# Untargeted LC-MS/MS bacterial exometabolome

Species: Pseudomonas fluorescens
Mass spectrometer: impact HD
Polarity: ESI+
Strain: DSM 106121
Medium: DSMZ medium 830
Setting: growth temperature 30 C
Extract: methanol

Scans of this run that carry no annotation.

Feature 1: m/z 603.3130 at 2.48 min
LARGE: 197.1008,244.1070 | SMALL: 70.0128,136.0383,147.0409,169.1015,227.0785,233.1048,245.1098,261.1031,360.1794,407.1832,504.2413,603.3130

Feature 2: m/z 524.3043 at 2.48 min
LARGE: 217.0929,314.1555 | SMALL: 70.0129,129.0637,133.0229,183.1194,195.0853,211.1181,218.0962,315.1586

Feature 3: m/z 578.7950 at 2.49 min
LARGE: 217.0932 | SMALL: 70.0131,86.0490,129.0640,199.0804,218.0977,226.0939,245.1055,331.1473,332.1443,337.1360,354.1637,428.2053,429.2066,456.7378,457.2411,469.1974,576.2837,578.7956

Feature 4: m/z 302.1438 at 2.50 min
LARGE: 70.0128,72.0291,83.9967,130.0114,136.0380,147.0412,169.1015,197.1008,227.0806,233.1048,244.1079,261.1021 | SMALL: 84.0321,86.0480,98.0153,110.0302,112.0354,115.0449,120.0403,126.0159,129.0637,137.0384,144.0086,156.0458,158.0634,198.1033,208.0691,234.1101

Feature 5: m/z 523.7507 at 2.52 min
LARGE: 217.0931,314.1556 | SMALL: 70.0131,86.0483,110.0285,129.0634,133.0227,183.1191,199.0798,211.1181,218.0959,244.0705,244.1071,315.1581,359.1078

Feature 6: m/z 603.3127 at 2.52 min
LARGE: 197.1008,244.1070,245.0932,603.3153 | SMALL: 70.0131,136.0389,147.0412,169.1017,227.0786,233.1052,261.1031,360.1809,407.1848,504.2406

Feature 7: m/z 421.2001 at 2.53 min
LARGE: 70.0128,84.0327,86.0483,110.0290,120.0401,129.0634,136.0382,141.0658,157.0637,157.0998,166.0544,169.0654,185.0628,253.0971,350.1586 | SMALL: 83.9956,116.0300,130.0130,155.0484,156.0448,167.0528,207.0880,226.1312,235.0896,244.1075,254.0985,256.1049,351.1620

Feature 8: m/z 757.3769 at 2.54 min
LARGE: 157.0635,185.0622,227.0788,411.1777,524.2678,573.2859,670.3430,757.3763 | SMALL: 158.0663,244.1059,264.1139,282.1270,324.1408,340.1717,383.1798,393.1664,412.1817,437.2315,454.2239,496.2721,506.2582,525.2711,574.2845,638.3151,639.3138,671.3425,739.3661,740.3564

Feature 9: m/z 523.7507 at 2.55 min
LARGE: 217.0932,244.1069,314.1553 | SMALL: 70.0127,147.0411,183.1195,211.1184,227.0813,245.1101,315.1583

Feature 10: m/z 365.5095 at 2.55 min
LARGE: 83.9955,86.0482,102.0108,110.0285,116.0296,120.0394,129.0635,156.0424,166.0285,181.0305,197.1010,217.0567,235.0939,253.1080 | SMALL: 70.0132,84.0321,87.9914,101.0271,131.0791,139.0141,176.0872,199.0433,215.1132,226.0959,244.1081,245.0542,251.1280,263.1179

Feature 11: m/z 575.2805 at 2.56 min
LARGE: 70.0128,120.0406,129.0636,217.1076,226.0946,244.1080,245.1064,331.1465,428.2051,429.2083,575.2799 | SMALL: 86.0487,110.0279,126.0157,155.0480,156.0452,171.0452,195.0849,198.0964,215.1144,216.0740,217.0567,218.1114,234.0853,284.1078,285.1360,323.1582,332.1479

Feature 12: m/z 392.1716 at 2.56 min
LARGE: 70.0127,86.0488,110.0286,120.0403,129.0630,181.0674,245.0913,279.1155 | SMALL: 83.9949,84.0323,102.0105,112.0448,136.0387,148.0259,148.9890,156.0447,178.1017,183.1204,199.0813,209.0648,217.1040,223.1302,240.1114,246.0919,251.1315,263.1188,280.1166,361.1832

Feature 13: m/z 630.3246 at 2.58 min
LARGE: 244.1070,630.3250 | SMALL: 70.0129,129.0639,147.0409,169.1014,183.1190,197.1004,199.0803,211.1181,217.0931,227.0782,240.1114,245.1094,294.1645,310.1964,312.1757,318.1504,369.1803,387.1919,391.1873,411.2511,412.2544,484.2498,627.3724,628.3756

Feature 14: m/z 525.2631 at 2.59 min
LARGE: 147.0410,217.0928,244.1069,314.1557 | SMALL: 70.0127,86.0482,110.0287,130.0111,183.1192,211.1181,218.0959,227.0793,245.1101,315.1584

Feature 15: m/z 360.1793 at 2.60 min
LARGE: 70.0129,263.1187 | SMALL: 98.0146,120.0403,126.0155,217.1082,264.1222,360.1796

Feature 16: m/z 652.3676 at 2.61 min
LARGE: 217.0928,314.1552,339.1888 | SMALL: 208.0817,209.0659,211.1181,226.0940,276.1510,315.1584,321.1766,322.1611,340.1920,427.2469,436.2478,634.3559,635.3561,652.3674

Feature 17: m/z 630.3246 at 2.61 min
LARGE: 217.0934,244.1070,312.1757,411.2509,630.3258 | SMALL: 70.0133,129.0635,147.0409,169.1021,183.1194,197.1003,199.0801,211.1178,227.0795,240.1119,245.1096,294.1634,310.1959,313.1791,318.1507,369.1801,387.1922,391.1883,393.2410,412.2549,528.2988,627.3728,628.3751

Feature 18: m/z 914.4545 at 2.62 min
LARGE: 553.3323,585.2493,670.3418,698.3377,699.3392,914.4548 | SMALL: 129.0623,217.0927,244.1068,314.1550,330.1877,355.1479,438.1907,456.2022,468.2356,554.3366,567.2418,585.3216,586.2558,671.3422,680.3256,681.3330,700.3454

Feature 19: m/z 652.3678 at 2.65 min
LARGE: 217.0927,314.1552,339.1887,634.3571 | SMALL: 208.0813,209.0663,211.1184,226.0944,315.1583,321.1769,322.1615,340.1915,427.2467,436.2481,635.3572,652.3668

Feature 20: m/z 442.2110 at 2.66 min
LARGE: 74.0088,83.9961,86.0485,102.0107,110.0287,116.0293,129.0636,140.0335,181.0305,185.0628,199.0437,203.0756,217.0564,227.0418,231.0743,235.0951,244.1069,245.0544,253.1080 | SMALL: 101.0266,156.0427,158.0475,168.0334,197.1006,251.1283,346.1111,354.1638,374.1083

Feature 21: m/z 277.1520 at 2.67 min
LARGE: 70.0129,83.9961,86.0484,130.0113,147.0411,169.1017,183.1195,211.1182,227.0785,244.1068 | SMALL: 72.0289,98.0150,115.0447,120.0405,126.0152,136.0384,137.0337,151.0886,166.0542,170.1056,184.1228,197.1003,212.1214,264.1872

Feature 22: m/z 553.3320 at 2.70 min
LARGE: 183.1193,211.1180,244.1069 | SMALL: 70.0128,86.0483,147.0408,169.1013,197.1003,212.1215,227.0789,245.0947,310.1968,553.3318

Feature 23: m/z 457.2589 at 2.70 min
LARGE: 70.0130,169.1015,181.0670,197.1005,199.0802,209.0656,231.1464 | SMALL: 72.0291,83.9961,86.0489,102.0107,132.0635,170.1051,182.0706,200.0831,210.0690,226.0948,227.0787,280.1472,308.1448,328.2084,357.2007

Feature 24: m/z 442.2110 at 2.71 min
LARGE: 74.0089,83.9959,84.0327,86.0483,102.0107,110.0288,116.0293,129.0635,140.0343,155.0480,156.0432,181.0306,183.1189,185.0625,197.1011,199.0444,203.0751,211.1184,215.1138,217.0559,227.0424,231.0750,235.0955,244.1073,245.0546,253.1085,357.1661 | SMALL: 217.0938

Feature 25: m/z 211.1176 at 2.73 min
LARGE: 70.0130,86.0486,98.0145,114.0498,138.0910,154.0389,183.1198,211.1180 | SMALL: 71.9930,110.0258,119.0185,127.0467,130.0251,139.0932,153.0322,155.0440,155.1216,166.0900,184.1229,194.0896

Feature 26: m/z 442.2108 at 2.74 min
LARGE: 70.0133,74.0086,83.9962,86.0486,102.0111,110.0290,116.0290,129.0635,140.0343,155.0473,156.0432,181.0308,183.1195,185.0623,199.0444,203.0750,211.1182,215.1136,217.0562,217.0943,227.0432,229.1291,235.0947,244.1074,245.0549,253.1086,357.1685,439.1878

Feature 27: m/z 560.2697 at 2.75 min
LARGE: 141.0658,169.0652,245.0913 | SMALL: 70.0129,120.0404,170.0689,217.1082,246.0949,316.1501,392.1714,560.2695

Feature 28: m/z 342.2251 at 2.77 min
LARGE: 70.0129,229.1311 | SMALL: 86.0483,183.1192,230.1338

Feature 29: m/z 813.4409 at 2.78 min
LARGE: 183.1187,211.1181,217.0928,244.1071,294.1653,312.1758,318.1509,321.1666,383.1822,440.2417,496.2731,517.2987,528.2997,529.3045,597.3251,598.3265,813.4423 | SMALL: 155.0476,284.1071,286.1224,293.1692,302.1332,313.1789,314.1550,397.1994,417.2043,487.2868,760.4284

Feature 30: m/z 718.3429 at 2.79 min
LARGE: 110.0287,457.1496,718.3435 | SMALL: 102.0109,116.0294,213.0617,235.0970,244.1071,245.0549,253.1082,314.1550,342.1160,372.1769,417.2038,458.1528,490.2584,490.7628,494.2714,586.1984,587.1991,609.3351,646.8114,660.8112,661.3130,661.8123,669.8160,670.3153,699.2859

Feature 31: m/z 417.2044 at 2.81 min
LARGE: 127.0475,155.0475 | SMALL: 70.0130,116.0291,120.0402,128.0505,156.0507,217.1082,274.1356,302.1340

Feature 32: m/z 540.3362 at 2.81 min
LARGE: 183.1193,211.1181,330.1878,427.2470,428.2505 | SMALL: 70.0128,86.0484,98.0152,126.0157,184.1227,195.0848,212.1215,233.1260,308.1805,312.1755,331.1908,540.3364

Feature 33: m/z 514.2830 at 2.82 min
LARGE: 229.1309 | SMALL: 70.0130,159.0431,183.1189,187.0419,230.1340

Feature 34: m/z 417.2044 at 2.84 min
LARGE: 127.0474,155.0475 | SMALL: 70.0130,116.0293,120.0402,128.0501,156.0502,217.1080,263.1187,274.1357,302.1330

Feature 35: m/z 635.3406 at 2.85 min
LARGE: 217.0930,314.1556 | SMALL: 70.0125,86.0487,211.1179,218.0959,294.1635,296.1431,315.1587,419.2221,427.2477

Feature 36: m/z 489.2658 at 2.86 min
LARGE: 70.0130,120.0403,199.0801,217.1081,227.0787,229.0944,233.1047,245.1048,344.1683 | SMALL: 116.0291,118.0451,136.0381,183.0831,183.1197,200.0827,211.1180,218.1114,228.0813,230.0975,234.1075,246.1085,247.1068,261.1032,279.1148,326.1565,345.1710,374.1604,376.1763

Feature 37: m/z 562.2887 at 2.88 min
LARGE: 185.0631,229.1309 | SMALL: 70.0130,104.0092,130.0477,175.0774,203.0756,230.1342,316.1169,360.1832

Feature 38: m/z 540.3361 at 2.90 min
LARGE: 183.1195,211.1182,330.1884,427.2473,428.2505 | SMALL: 70.0130,86.0485,98.0150,126.0157,184.1226,195.0846,212.1216,233.1259,308.1810,312.1763,331.1908,429.2529,540.3370

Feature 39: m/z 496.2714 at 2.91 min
LARGE: 70.0129,183.1193,266.0931,351.1896 | SMALL: 86.0481,120.0403,129.0637,155.0478,169.0284,169.1012,183.0462,184.1220,197.1003,199.0803,211.1180,227.0794,228.0826,229.0876,238.0964,267.0957,328.2089,345.1717,346.1718,352.1938,379.1887,380.1250,424.1162,453.1578

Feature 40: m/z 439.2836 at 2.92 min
LARGE: 183.1195,229.1308,326.1930 | SMALL: 70.0129,86.0482,98.0149,126.0158,195.0850,211.1179,230.1340,327.1960

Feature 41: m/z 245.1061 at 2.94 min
LARGE: 98.0145,120.0402,154.0392 | SMALL: 70.0132,86.0482,91.0074,103.0108,121.0443,125.0319,137.0339,144.0091,153.0310,155.0426,172.0793,217.1083,245.1059

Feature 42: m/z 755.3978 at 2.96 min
LARGE: 212.0770,229.1309,440.2432 | SMALL: 70.0129,86.0485,167.0497,184.0782,195.0485,203.0393,213.0799,230.1341,244.1067,309.1326,316.1348,326.1580,343.1842,413.1955,423.2155,441.2460,527.2438,755.3974

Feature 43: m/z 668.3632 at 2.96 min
LARGE: 212.0771,229.1308,440.2435 | SMALL: 70.0129,167.0493,184.0787,195.0481,201.0963,213.0799,229.0950,230.1343,309.1325,326.1556,343.1854,423.2166,441.2461

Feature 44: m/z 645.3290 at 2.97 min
LARGE: 104.0089,155.0476,183.1197,199.0804,209.0660,211.1184,217.1115,227.0781,340.1189,343.1845,358.1311,425.2138,645.3319 | SMALL: 70.0131,86.0484,127.0481,181.0672,201.0790,229.0774,244.1066,245.1080,284.1197,288.1732,341.1223,399.1941,426.2169,453.2103,471.2238

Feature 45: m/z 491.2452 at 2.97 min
LARGE: 70.0131,120.0401,199.0811,217.1081,227.0787,229.0940,245.1056,247.1076,344.1693,345.1717,491.2461 | SMALL: 86.0492,102.0107,110.0292,116.0299,129.0626,136.0382,183.0834,183.1197,185.0615,200.0826,213.0616,228.0829,229.1314,230.0980,246.1092,326.1556,374.1601

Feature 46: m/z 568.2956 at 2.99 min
LARGE: 169.1018,197.1006,328.2081,338.1211 | SMALL: 70.0131,167.0493,170.1050,195.0480,198.1035,213.0608,231.1469,241.0599,255.0773,292.1116,329.2124,339.1249,409.1989,437.1945

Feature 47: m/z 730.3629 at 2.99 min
LARGE: 217.1080,244.1432,340.1183,730.3625 | SMALL: 70.0131,129.0634,147.0773,226.1308,245.1057,245.1464,391.2236,459.1994,488.2820,489.2860

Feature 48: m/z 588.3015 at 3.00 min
LARGE: 199.0803,217.1084,227.0784,229.0947,344.1680 | SMALL: 70.0130,120.0396,169.1018,183.0831,183.1196,197.1009,200.0824,211.1179,218.1113,228.0826,230.0971,245.1047,247.1062,263.1228,279.1145,326.1570,345.1722,350.1920,477.1904,491.2451,588.3035

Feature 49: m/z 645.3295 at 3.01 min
LARGE: 70.0123,86.0489,104.0090,127.0469,129.0625,155.0481,183.1191,199.0808,209.0665,211.1187,217.1110,227.0789,245.1088,246.1217,272.1211,300.1187,326.1553,340.1192,343.1841,344.1822,358.1322,425.2131,645.3351 | SMALL: 116.0295,120.0411,229.0777,284.1197,399.1929

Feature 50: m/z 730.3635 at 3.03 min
LARGE: 217.1078,244.1432,340.1180,730.3635 | SMALL: 70.0129,129.0634,147.0773,226.1308,245.1060,245.1464,391.2242,413.2312,459.2020,488.2820,489.2867

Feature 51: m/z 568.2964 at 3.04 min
LARGE: 155.0477,169.1017,186.0943,201.0965,284.1058,312.1399,369.2026,397.1986 | SMALL: 70.0131,72.0290,86.0488,127.0476,141.0662,169.0651,183.1209,187.0981,197.1009,211.1181,214.0923,230.0904,256.1088,266.1300,285.1086,300.1375,328.2096,330.1514,338.1194,496.2734
